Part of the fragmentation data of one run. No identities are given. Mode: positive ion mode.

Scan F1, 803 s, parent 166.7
166.7/0.39|152.7/0.91|149.0/0.35|148.3/0.05|134.7/1.00|133.9/0.08|121.1/0.11|120.2/0.21|104.9/0.23|72.9/0.13

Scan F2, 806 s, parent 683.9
460.5/0.05|428.8/1.00|386.3/0.03|372.7/0.06|370.8/0.02|358.5/0.81|357.4/0.03|356.4/0.04|354.8/0.10|344.8/0.03|342.2/0.04|340.7/0.03|298.7/0.03|284.8/0.04|282.0/0.03|280.5/0.02|269.1/0.03|238.6/0.03|208.9/0.02

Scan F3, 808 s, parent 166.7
152.5/1.00|148.8/0.34|138.0/0.04|134.7/0.83|133.5/0.19|120.7/0.11|119.6/0.18|107.0/0.13|104.8/0.12

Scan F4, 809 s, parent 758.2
668.1/0.07|588.1/0.20|585.6/0.09|577.8/0.06|502.7/0.47|461.4/0.05|460.5/0.03|428.9/0.40|414.8/0.10|368.9/0.02|358.5/0.32|343.8/0.18|341.9/0.02|325.2/0.07|312.5/0.07|299.3/0.06|298.4/1.00|297.7/0.03|284.0/0.11|282.6/0.05|281.0/0.23|268.8/0.08|266.6/0.13|264.8/0.06|236.9/0.06|229.3/0.02

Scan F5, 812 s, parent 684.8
594.3/0.02|593.5/0.04|503.4/0.02|446.2/0.03|444.9/0.02|429.8/0.23|428.8/1.00|372.6/0.09|359.5/0.23|358.4/0.77|355.8/0.09|354.9/0.09|343.6/0.02|342.3/0.11|340.6/0.02|325.1/0.09|316.4/0.02|312.8/0.03|298.7/0.04|284.6/0.05|268.8/0.04|266.8/0.05|238.6/0.03|224.7/0.04

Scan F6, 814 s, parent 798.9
799.2/0.09|782.0/0.05|780.8/0.23|779.1/0.11|735.9/1.00|508.2/0.08|476.7/0.21|310.9/0.09|277.8/0.08

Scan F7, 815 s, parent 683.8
665.7/0.06|630.3/0.04|474.1/0.04|460.3/0.06|446.4/0.03|428.9/1.00|372.3/0.02|358.4/0.71|354.9/0.04|344.9/0.04|342.3/0.10|340.7/0.04|325.1/0.03|298.5/0.06|284.9/0.05|268.1/0.03|258.8/0.02|245.3/0.02|241.1/0.03|238.5/0.06

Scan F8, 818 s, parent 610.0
592.1/0.32|586.4/1.00|579.4/0.47|511.5/0.45|397.3/0.25|386.7/0.34|370.9/0.05|354.7/0.90|284.7/0.50|283.9/0.05|282.7/0.17|238.5/0.55

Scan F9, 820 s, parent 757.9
736.1/0.06|711.8/0.06|699.7/0.05|587.9/0.04|563.2/0.05|544.0/0.07|502.7/0.15|446.5/0.07|444.9/0.05|429.3/0.04|428.7/0.28|414.9/0.12|358.5/0.36|355.0/0.04|344.6/0.05|342.1/0.06|325.1/0.04|312.7/0.15|298.6/1.00|297.4/0.07|295.2/0.03|284.7/0.03|282.6/0.22|281.0/0.18|266.9/0.12|264.9/0.05

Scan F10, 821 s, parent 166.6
166.8/0.15|153.6/0.03|152.5/0.97|150.4/0.12|148.9/0.44|148.2/0.11|139.0/0.04|134.7/1.00|133.7/0.05|132.7/0.08|130.7/0.04|125.1/0.04|120.9/0.17|119.8/0.38|106.8/0.03|105.0/0.07|56.7/0.11

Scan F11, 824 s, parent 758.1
733.3/0.10|689.1/0.02|641.7/0.06|587.9/0.03|502.8/0.48|460.5/0.12|428.7/0.46|414.8/0.31|389.4/0.10|385.4/0.05|372.6/0.05|358.4/0.59|356.3/0.08|354.9/0.21|344.4/0.21|342.6/0.13|341.2/0.06|330.1/0.03|327.0/0.06|312.4/0.24|299.0/0.18|298.3/1.00|297.3/0.45|295.2/0.07|284.4/0.10|282.5/0.17|280.9/0.19|269.0/0.02|266.8/0.16|265.0/0.07|249.0/0.08|238.1/0.05|226.3/0.02

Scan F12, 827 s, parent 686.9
520.4/0.06|462.4/0.04|447.8/0.03|431.9/0.17|430.9/1.00|429.9/0.40|428.7/0.39|418.4/0.02|402.2/0.06|392.4/0.06|386.5/0.09|374.3/0.05|372.5/0.06|361.6/0.08|360.5/0.24|359.7/0.23|358.7/0.32|357.6/0.11|356.0/0.02|354.8/0.10|344.4/0.11|343.5/0.05|342.2/0.07|327.4/0.04|326.1/0.02|325.0/0.03|300.9/0.04|284.6/0.13|270.2/0.03|268.0/0.03|266.6/0.07|238.7/0.05

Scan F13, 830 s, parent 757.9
726.2/0.06|715.3/0.02|687.0/0.02|636.7/0.02|587.1/0.02|514.9/0.03|502.8/0.42|428.7/0.31|414.7/0.05|386.8/0.03|372.2/0.07|358.6/0.10|358.0/0.11|356.4/0.06|354.9/0.09|349.8/0.03|344.4/0.27|341.1/0.03|326.9/0.02|325.0/0.03|312.8/0.04|298.5/1.00|296.5/0.02|284.5/0.07|282.4/0.13|280.8/0.14|266.8/0.23|265.0/0.02|238.8/0.03

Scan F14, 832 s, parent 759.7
741.3/0.04|730.0/0.06|504.6/0.07|503.9/0.73|502.9/0.25|431.0/0.05|430.0/0.17|428.9/0.14|416.0/0.17|414.8/0.06|368.8/0.06|359.4/0.18|358.3/0.49|356.9/0.04|354.9/0.14|346.6/0.06|345.1/0.11|343.3/0.06|342.0/0.05|327.1/0.07|325.7/0.04|325.0/0.10|313.6/0.15|312.6/0.12|300.7/0.13|299.6/0.76|298.5/1.00|296.6/0.11|285.7/0.04|283.1/0.20|282.1/0.13|281.1/0.16|268.1/0.05|266.7/0.15|265.0/0.05|238.6/0.11

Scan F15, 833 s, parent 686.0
686.2/0.05|668.0/0.06|652.1/0.12|564.8/0.03|461.8/0.04|460.4/0.04|448.4/0.04|447.6/0.03|446.7/0.11|445.9/0.06|444.5/0.03|430.8/0.40|429.8/1.00|428.9/0.52|391.4/0.09|378.0/0.04|373.8/0.05|370.9/0.05|360.5/0.20|359.6/0.43|358.6/0.56|357.8/0.11|356.8/0.03|355.8/0.19|354.6/0.11|343.1/0.04|342.5/0.06|341.2/0.05|294.7/0.05|286.9/0.04|285.7/0.08|284.3/0.02|281.0/0.05|224.6/0.04

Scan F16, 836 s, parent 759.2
740.6/0.06|737.1/0.02|727.5/0.05|568.3/0.03|503.9/0.11|502.7/0.32|429.7/0.08|428.8/0.34|415.7/0.07|414.9/0.07|359.7/0.06|358.3/0.20|356.6/0.05|345.4/0.03|344.5/0.06|342.0/0.06|325.2/0.05|316.4/0.04|313.2/0.02|312.6/0.06|299.6/0.22|298.6/1.00|297.9/0.17|282.4/0.13|280.9/0.14|266.8/0.10|248.8/0.03|238.9/0.03

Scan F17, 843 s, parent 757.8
704.0/0.03|697.6/0.04|671.7/0.02|668.5/0.02|583.9/0.04|502.8/0.54|428.9/0.28|414.8/0.18|358.5/0.42|354.9/0.10|347.1/0.03|344.4/0.04|340.8/0.05|325.1/0.05|312.3/0.03|311.5/0.04|298.5/1.00|296.9/0.05|282.7/0.05|282.0/0.06|281.0/0.11|267.0/0.11|265.0/0.14|249.1/0.04|238.5/0.02

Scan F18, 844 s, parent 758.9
534.4/0.03|503.8/0.13|502.8/0.32|446.2/0.06|429.9/0.02|428.8/0.36|415.9/0.05|414.8/0.13|386.7/0.05|372.2/0.02|370.6/0.03|359.5/0.04|358.4/0.22|357.2/0.06|355.9/0.05|354.7/0.07|344.8/0.07|342.5/0.02|341.6/0.03|326.1/0.04|325.0/0.12|312.4/0.03|299.5/0.21|298.5/1.00|297.7/0.06|296.9/0.05|284.5/0.05|283.6/0.03|282.7/0.12|282.0/0.02|280.9/0.13|266.9/0.06

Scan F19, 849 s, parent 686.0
668.3/0.05|642.1/0.02|618.1/0.02|520.7/0.03|490.5/0.02|489.8/0.06|462.4/0.05|461.3/0.05|460.4/0.07|459.5/0.03|445.7/0.02|444.9/0.06|436.3/0.02|430.9/0.28|430.0/1.00|428.8/0.52|428.2/0.05|390.0/0.06|386.9/0.06|372.0/0.04|370.9/0.10|360.5/0.07|359.6/0.33|358.4/0.40|343.9/0.20|298.2/0.06|286.6/0.02|285.6/0.03|271.1/0.04|270.0/0.06|267.7/0.04|240.1/0.02|239.4/0.05

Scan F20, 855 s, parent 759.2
740.1/0.03|534.6/0.03|502.8/0.47|478.3/0.04|460.8/0.04|446.5/0.05|429.7/0.06|428.7/0.27|417.7/0.03|414.7/0.06|405.1/0.03|372.7/0.06|358.6/0.41|357.0/0.11|356.0/0.11|344.5/0.08|343.3/0.16|342.3/0.14|340.9/0.05|325.4/0.16|313.0/0.03|312.2/0.21|299.4/0.26|298.5/1.00|297.0/0.07|296.2/0.03|284.7/0.09|283.8/0.03|282.7/0.20|281.0/0.11|267.8/0.06|266.9/0.15|264.9/0.03|251.0/0.09|242.1/0.05|221.4/0.03

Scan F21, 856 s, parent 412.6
403.7/0.07|402.0/0.40|395.0/0.24|355.5/0.25|345.9/0.05|342.4/0.09|339.3/0.07|334.8/0.28|310.3/0.04|301.7/0.07|301.0/1.00|295.0/0.08|289.8/0.05|286.0/0.22|272.6/0.08|263.0/0.30

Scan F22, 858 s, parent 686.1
671.7/0.17|635.0/0.03|587.3/0.06|538.8/0.28|490.0/0.11|443.4/0.08|430.8/0.80|429.8/0.86|428.8/1.00|403.3/0.03|374.6/0.08|373.9/0.08|372.9/0.30|362.5/0.05|360.4/0.84|359.4/0.60|358.5/0.40|356.2/0.23|354.7/0.05|325.1/0.16|312.6/0.02|299.7/0.14|298.5/0.20|282.7/0.39|239.5/0.11

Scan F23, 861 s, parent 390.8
372.6/0.06|286.8/0.04|278.7/0.63|260.3/0.13|259.1/0.03|180.7/0.06|166.7/0.57|162.8/0.04|149.0/1.00|120.9/0.02|112.6/0.03

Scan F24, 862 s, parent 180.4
180.2/0.30|166.6/0.11|162.7/1.00|151.8/0.04|150.9/0.03|124.8/0.16|122.7/0.12|105.8/0.22

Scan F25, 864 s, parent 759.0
740.5/0.05|723.3/0.04|715.5/0.04|704.6/0.07|678.6/0.03|645.7/0.08|587.8/0.07|584.1/0.06|534.0/0.10|502.8/0.53|497.0/0.04|444.9/0.04|430.0/0.07|428.8/0.50|415.9/0.11|414.9/0.08|374.1/0.05|359.8/0.07|358.6/0.31|357.4/0.09|355.7/0.08|354.6/0.10|344.8/0.27|342.4/0.09|324.9/0.04|323.3/0.10|312.5/0.07|299.5/0.32|298.6/1.00|297.9/0.05|296.6/0.08|284.7/0.03|283.5/0.07|282.8/0.08|282.0/0.20|267.7/0.12

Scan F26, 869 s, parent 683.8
666.1/0.07|662.9/0.07|603.8/0.04|569.3/0.04|486.7/0.03|460.2/0.07|455.0/0.07|428.8/1.00|428.2/0.02|402.4/0.05|398.8/0.04|390.7/0.11|389.8/0.02|372.4/0.10|358.5/0.44|357.7/0.24|355.0/0.10|342.5/0.04|329.1/0.03|298.1/0.16|284.6/0.05|252.5/0.06|221.2/0.12

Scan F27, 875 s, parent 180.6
172.7/0.03|166.5/0.04|162.7/1.00|151.8/0.08|150.8/0.12|148.6/0.12|144.6/0.07|105.0/0.05|80.7/0.03

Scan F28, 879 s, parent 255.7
252.7/0.03|242.7/0.07|240.5/0.03|238.8/1.00|237.7/0.05|236.8/0.25|220.5/0.09|219.1/0.03|162.9/0.03|159.8/0.06|148.4/0.08

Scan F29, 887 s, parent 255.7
240.5/0.03|238.8/1.00|237.8/0.14|236.7/0.15|220.7/0.08|210.6/0.11|197.1/0.04|185.0/0.04|165.9/0.02|124.7/0.05|81.5/0.06

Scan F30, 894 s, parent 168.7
168.7/0.06|154.6/0.96|153.6/0.05|152.9/0.04|150.8/1.00|149.9/0.39|148.2/0.06|136.7/0.60|136.0/0.11|133.0/0.10|122.8/0.04|118.6/0.06|111.1/0.03|108.7/0.19

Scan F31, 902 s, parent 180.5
180.2/0.24|166.4/0.09|164.5/0.08|162.8/1.00|136.8/0.07|134.5/0.09|122.7/0.51|121.0/0.13|117.7/0.08|110.8/0.03|104.9/0.05|92.7/0.08|85.1/0.07|58.9/0.12

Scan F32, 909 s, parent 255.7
244.1/0.77|241.4/0.58|238.9/0.65|238.2/0.95|237.1/0.98|223.1/0.18|220.2/0.39|219.4/1.00|218.0/0.08|204.8/0.29|197.8/0.16|190.6/0.22|149.0/0.09|142.3/0.15|122.9/0.38|121.2/0.23

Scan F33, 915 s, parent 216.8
199.7/0.14|198.8/1.00|197.9/0.20|184.5/0.22|129.1/0.04|127.9/0.06|110.7/0.28|71.9/0.07

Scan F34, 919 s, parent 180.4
180.1/0.31|166.7/0.17|162.5/1.00|152.8/0.21|148.7/0.08|147.4/0.15|138.7/0.05|134.8/0.27|122.8/0.18|121.0/0.23|104.9/0.11

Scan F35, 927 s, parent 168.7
168.6/0.10|154.4/1.00|150.8/0.88|150.0/0.07|140.8/0.15|136.6/0.53|135.7/0.03|134.8/0.15|132.6/0.18|122.7/0.20|81.1/0.09

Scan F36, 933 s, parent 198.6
198.3/0.43|180.7/0.55|179.7/0.05|171.1/0.54|166.7/1.00|165.4/0.15|162.1/0.19|156.7/0.22|154.1/0.06|152.7/0.28|149.1/0.45|146.8/0.06|123.1/0.20|110.8/0.06|110.2/0.09|84.7/0.16

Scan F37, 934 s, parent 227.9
213.3/0.09|212.3/0.13|211.0/0.79|210.2/0.75|209.0/0.14|198.8/0.05|195.7/0.04|193.0/1.00|180.8/0.06|174.9/0.57|170.9/0.08|169.1/0.11|167.5/0.16|155.7/0.04|154.7/0.07|148.7/0.07|146.7/0.11|144.9/0.04|138.7/0.05|136.9/0.06|136.1/0.03|135.0/0.07|133.0/0.40|126.9/0.03|124.8/0.08|110.7/0.12|104.9/0.10|96.8/0.06|82.8/0.09

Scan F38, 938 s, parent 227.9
227.7/0.04|210.9/0.92|210.2/0.41|208.9/0.11|195.1/0.10|192.9/1.00|177.0/0.02|174.8/0.43|170.9/0.07|155.0/0.03|132.7/0.03|129.0/0.13|111.0/0.13|110.0/0.06|109.0/0.07|101.9/0.07|96.8/0.03|94.8/0.14

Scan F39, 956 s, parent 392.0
383.0/0.02|279.8/0.07|278.7/0.74|260.5/0.16|259.7/0.05|180.8/0.02|167.6/0.03|166.8/0.43|166.0/0.02|150.0/0.04|149.0/1.00|112.5/0.03

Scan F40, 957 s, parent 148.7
136.4/0.04|134.4/0.48|129.7/0.10|119.7/0.04|116.7/1.00|113.0/0.05|104.8/0.05|102.7/0.04|101.7/0.12|85.0/0.05

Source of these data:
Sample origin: Pseudomonas aeruginosa
MS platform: LCQ Advantage
Preparation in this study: Culture extracts fractionated into seven fractions (A-G), each run in triplicate; LC-MS/MS on an LCQ Advantage ion trap.
Strain: PA14
Treatment: untreated
Data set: Biofilm inhibitor taurolithocholic acid alters colony morphology, specialized metabolism, and virulence of Pseudomonas aeruginosa
